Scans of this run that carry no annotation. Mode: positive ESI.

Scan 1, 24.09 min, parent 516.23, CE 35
167.12 (2), 178.05 (6), 186.91 (3), 204.94 (100), 230.22 (2), 255.29 (5), 271.19 (5), 289.09 (2), 292.84 (1), 294.06 (19), 311.80 (5), 319.37 (2), 328.25 (2), 336.14 (54), 337.02 (2), 348.91 (3), 354.11 (25), 357.66 (6), 366.53 (24), 367.21 (2), 368.33 (8), 384.95 (18), 387.25 (2), 406.39 (2), 417.97 (6), 453.19 (5), 471.32 (3), 484.58 (14), 498.46 (11)

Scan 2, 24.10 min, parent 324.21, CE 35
212.08 (3), 268.17 (100), 278.95 (2)

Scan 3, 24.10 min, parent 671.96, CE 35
341.08 (17), 393.10 (24), 480.05 (15), 481.49 (11), 491.94 (7), 504.39 (25), 508.33 (27), 524.01 (60), 567.20 (99), 573.42 (100), 605.22 (12), 652.17 (43), 655.22 (56)

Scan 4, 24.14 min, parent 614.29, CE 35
178.94 (10), 227.07 (33), 268.70 (22), 434.15 (54), 439.18 (21), 451.94 (61), 465.41 (25), 483.02 (21), 484.12 (23), 485.25 (63), 506.00 (73), 547.06 (92), 568.78 (44), 576.91 (38), 596.01 (100), 597.28 (21)

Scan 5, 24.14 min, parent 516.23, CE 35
187.01 (2), 205.03 (100), 234.89 (6), 245.44 (2), 274.02 (3), 298.15 (5), 312.92 (14), 322.85 (3), 330.34 (14), 335.09 (6), 336.06 (56), 353.76 (44), 366.12 (2), 366.97 (4), 368.12 (54), 371.23 (15), 384.14 (4), 384.89 (17), 395.94 (7), 418.13 (10), 435.80 (2), 442.08 (14), 469.94 (5), 497.48 (13), 499.26 (8)

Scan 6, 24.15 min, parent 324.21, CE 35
212.06 (4), 268.12 (100), 278.87 (1)

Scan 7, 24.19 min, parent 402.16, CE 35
126.83 (7), 129.09 (1), 132.04 (1), 138.87 (2), 144.76 (3), 168.93 (2), 180.07 (7), 187.07 (10), 204.97 (100), 222.39 (15), 222.99 (21), 240.16 (10), 271.01 (1), 275.55 (1), 300.84 (2), 311.18 (1), 312.69 (3), 317.51 (2), 318.88 (1), 330.86 (13), 348.91 (15), 366.07 (3), 366.87 (31), 384.60 (27), 385.28 (2)

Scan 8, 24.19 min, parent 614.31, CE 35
303.20 (6), 307.67 (44), 341.14 (8), 408.27 (8), 434.04 (21), 466.27 (4), 485.54 (21), 503.87 (7), 517.17 (4), 554.87 (7), 556.02 (7), 565.64 (11), 578.17 (100), 596.15 (37), 597.71 (6)

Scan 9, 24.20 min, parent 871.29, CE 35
324.44 (66), 559.88 (21), 586.28 (48), 633.47 (97), 722.80 (19), 724.96 (19), 768.33 (100), 778.75 (16), 796.61 (99)

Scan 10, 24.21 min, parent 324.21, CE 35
212.05 (3), 268.15 (100), 278.83 (1)

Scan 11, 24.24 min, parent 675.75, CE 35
336.56 (26), 382.10 (13), 398.15 (20), 506.00 (39), 526.85 (29), 544.64 (26), 545.83 (62), 556.88 (12), 567.96 (11), 571.85 (49), 601.33 (100), 616.10 (23), 640.23 (3), 658.86 (10)

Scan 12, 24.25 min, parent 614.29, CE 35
226.75 (8), 288.02 (5), 406.15 (11), 451.36 (20), 452.01 (12), 464.43 (18), 465.32 (6), 466.09 (54), 482.77 (8), 485.06 (45), 491.09 (56), 494.16 (31), 499.10 (39), 524.04 (20), 553.18 (51), 554.54 (22), 565.77 (23), 578.02 (9), 596.07 (100)

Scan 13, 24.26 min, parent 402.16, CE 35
126.86 (2), 131.93 (1), 138.87 (1), 144.68 (2), 180.01 (4), 186.99 (7), 205.01 (100), 222.74 (49), 239.97 (17), 254.08 (2), 270.74 (5), 300.52 (8), 304.08 (2), 311.98 (3), 313.16 (6), 318.66 (2), 321.42 (4), 330.93 (19), 340.21 (4), 348.98 (20), 353.04 (1), 364.89 (2), 366.29 (6), 366.92 (45), 369.19 (1), 384.02 (19), 384.73 (35), 392.93 (2)

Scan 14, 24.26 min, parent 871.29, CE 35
559.52 (44), 716.71 (28), 722.81 (26), 766.64 (15), 805.32 (100), 844.52 (41)

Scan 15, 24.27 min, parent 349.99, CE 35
135.92 (6), 136.98 (5), 186.94 (2), 188.11 (1), 200.91 (1), 204.91 (3), 206.02 (1), 209.13 (3), 215.98 (3), 253.96 (1), 259.94 (38), 262.23 (1), 269.07 (2), 276.13 (1), 287.19 (39), 287.90 (32), 289.29 (4), 290.23 (2), 303.49 (1), 304.24 (1), 305.84 (100), 331.12 (7), 332.09 (5), 332.99 (2)

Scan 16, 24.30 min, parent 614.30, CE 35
222.23 (3), 253.08 (5), 355.08 (7), 422.15 (5), 434.19 (11), 435.14 (13), 443.27 (18), 454.05 (2), 459.23 (16), 464.43 (15), 483.41 (3), 515.98 (24), 525.88 (18), 553.87 (8), 595.98 (100), 597.67 (13)

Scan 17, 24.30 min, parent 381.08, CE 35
215.85 (1), 218.55 (2), 219.22 (2), 229.85 (5), 253.17 (1), 257.95 (4), 261.85 (1), 277.83 (2), 290.66 (1), 291.85 (12), 301.83 (5), 319.97 (36), 321.35 (1), 338.02 (100), 363.66 (3)

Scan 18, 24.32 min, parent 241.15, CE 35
69.89 (1), 83.88 (19), 97.94 (2), 99.82 (1), 125.91 (1), 128.04 (35), 143.99 (17), 149.99 (1), 152.07 (2), 158.04 (2), 168.03 (6), 181.11 (1), 196.01 (100), 199.17 (2), 200.02 (2), 205.09 (3), 213.09 (8), 223.04 (14)

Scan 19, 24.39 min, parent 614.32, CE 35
210.95 (49), 220.91 (48), 276.03 (19), 314.91 (100), 364.24 (86), 397.01 (33), 409.10 (65), 410.12 (52), 426.89 (21), 480.06 (39), 482.43 (56), 484.93 (78), 520.24 (98), 523.55 (19), 524.80 (14), 529.52 (76), 531.26 (34), 550.18 (27), 557.97 (81), 568.15 (36), 569.12 (44), 593.72 (67), 595.62 (22)

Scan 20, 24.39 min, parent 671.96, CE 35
221.14 (13), 337.00 (38), 350.11 (8), 461.02 (38), 477.27 (10), 484.32 (6), 485.17 (40), 513.45 (29), 518.03 (50), 538.17 (23), 568.10 (57), 574.06 (100), 581.80 (51), 590.50 (12), 626.39 (99), 654.17 (63)

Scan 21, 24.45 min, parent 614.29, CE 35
208.58 (38), 215.18 (16), 227.32 (34), 238.28 (19), 263.26 (29), 274.01 (28), 288.29 (31), 324.00 (100), 421.98 (38), 434.19 (65), 452.03 (20), 465.23 (30), 473.36 (10), 484.43 (43), 485.21 (42), 505.39 (13), 506.01 (47), 508.79 (45), 516.50 (19), 523.52 (77), 524.23 (13), 530.28 (66), 594.16 (39), 596.31 (74)

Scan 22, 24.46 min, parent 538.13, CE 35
231.09 (7), 306.01 (11), 317.00 (6), 334.01 (100), 391.23 (1), 409.13 (76), 463.17 (2), 520.20 (9), 521.20 (4)

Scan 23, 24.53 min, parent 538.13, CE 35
231.04 (6), 306.11 (10), 317.04 (5), 334.02 (100), 391.16 (1), 409.06 (64), 463.27 (1), 477.21 (2), 520.21 (12), 521.17 (2)

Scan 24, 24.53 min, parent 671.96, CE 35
331.29 (12), 335.27 (47), 378.24 (12), 411.13 (16), 419.20 (40), 484.32 (77), 496.49 (15), 514.13 (31), 525.47 (10), 542.10 (25), 543.35 (18), 561.39 (26), 567.71 (14), 573.91 (7), 585.96 (43), 597.17 (79), 598.28 (53), 635.40 (7), 645.01 (62), 653.22 (17), 653.82 (100), 662.48 (17)

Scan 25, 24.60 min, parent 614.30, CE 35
204.93 (12), 208.82 (17), 305.84 (100), 361.37 (42), 401.79 (28), 426.99 (62), 433.10 (13), 433.78 (44), 434.42 (76), 484.56 (12), 505.81 (99), 516.06 (68), 530.56 (11), 545.38 (38), 549.58 (94), 554.17 (31), 586.72 (43), 595.81 (46), 596.52 (90)

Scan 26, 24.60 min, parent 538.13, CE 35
231.10 (6), 306.09 (11), 317.09 (4), 334.03 (100), 409.05 (79), 463.04 (1), 477.30 (1), 478.19 (1), 520.19 (14), 521.32 (2)

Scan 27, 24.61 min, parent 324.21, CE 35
212.04 (3), 268.15 (100), 279.02 (1), 306.00 (1)

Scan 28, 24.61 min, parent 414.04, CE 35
206.06 (1), 251.99 (1), 294.03 (7), 297.14 (1), 301.10 (2), 305.96 (1), 324.00 (100), 354.02 (2), 355.20 (1), 365.99 (3), 367.80 (2), 370.18 (1), 377.99 (3), 395.21 (3), 396.07 (16)

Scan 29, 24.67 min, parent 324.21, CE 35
212.01 (3), 268.15 (100), 279.01 (1)

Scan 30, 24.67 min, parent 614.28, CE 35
155.24 (48), 226.19 (44), 229.65 (13), 282.97 (66), 287.02 (54), 309.51 (41), 362.44 (50), 418.26 (10), 422.11 (26), 434.03 (11), 438.84 (27), 442.64 (59), 461.39 (69), 466.27 (38), 483.24 (30), 496.27 (18), 497.89 (51), 515.90 (84), 539.39 (59), 555.59 (21), 569.43 (92), 578.03 (10), 591.75 (80), 596.11 (100), 597.18 (37), 605.05 (43)

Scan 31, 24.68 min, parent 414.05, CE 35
188.81 (2), 206.01 (3), 252.10 (1), 273.12 (1), 293.86 (7), 301.14 (4), 306.07 (3), 324.10 (100), 351.27 (2), 353.98 (1), 366.10 (3), 368.95 (4), 377.96 (3), 394.93 (2), 395.99 (16)

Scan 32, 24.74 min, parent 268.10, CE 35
135.92 (100)

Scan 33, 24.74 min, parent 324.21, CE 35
212.03 (3), 268.15 (100), 279.12 (2), 287.92 (1), 306.04 (1)

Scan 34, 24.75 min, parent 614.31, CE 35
303.15 (13), 307.15 (32), 331.90 (29), 333.08 (10), 386.02 (16), 397.25 (12), 434.39 (100), 486.03 (8), 493.87 (89), 507.83 (16), 515.88 (39), 538.65 (73), 539.41 (12), 569.86 (20), 585.55 (16), 596.27 (33)

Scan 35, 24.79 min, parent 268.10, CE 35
135.92 (100)

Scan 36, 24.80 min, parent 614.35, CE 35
306.39 (39), 309.23 (19), 323.16 (29), 349.60 (28), 415.37 (11), 425.63 (18), 434.36 (22), 446.13 (81), 456.07 (12), 506.12 (32), 516.37 (68), 524.46 (19), 560.04 (100), 560.89 (13), 568.08 (13), 569.54 (27), 591.32 (40), 595.97 (78), 597.42 (59), 604.92 (39)

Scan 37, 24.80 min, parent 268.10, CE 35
135.92 (78), 136.87 (100), 251.01 (3)

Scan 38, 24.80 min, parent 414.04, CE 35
206.11 (1), 207.20 (1), 219.03 (2), 251.94 (2), 294.02 (6), 300.98 (1), 306.09 (4), 324.03 (100), 340.03 (1), 351.00 (2), 353.95 (2), 369.41 (3), 378.22 (1), 395.88 (20)

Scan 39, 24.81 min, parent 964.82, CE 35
528.26 (79), 623.25 (21), 850.94 (100)

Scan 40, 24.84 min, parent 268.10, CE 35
135.91 (100)

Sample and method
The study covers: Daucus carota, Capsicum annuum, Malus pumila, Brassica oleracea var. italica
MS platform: LTQ-FT (Thermo Fisher Scientific)
Run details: organism: Malus pumila; isolate: KDRI2022_SE62_KP001; tissue: fruit
Dataset: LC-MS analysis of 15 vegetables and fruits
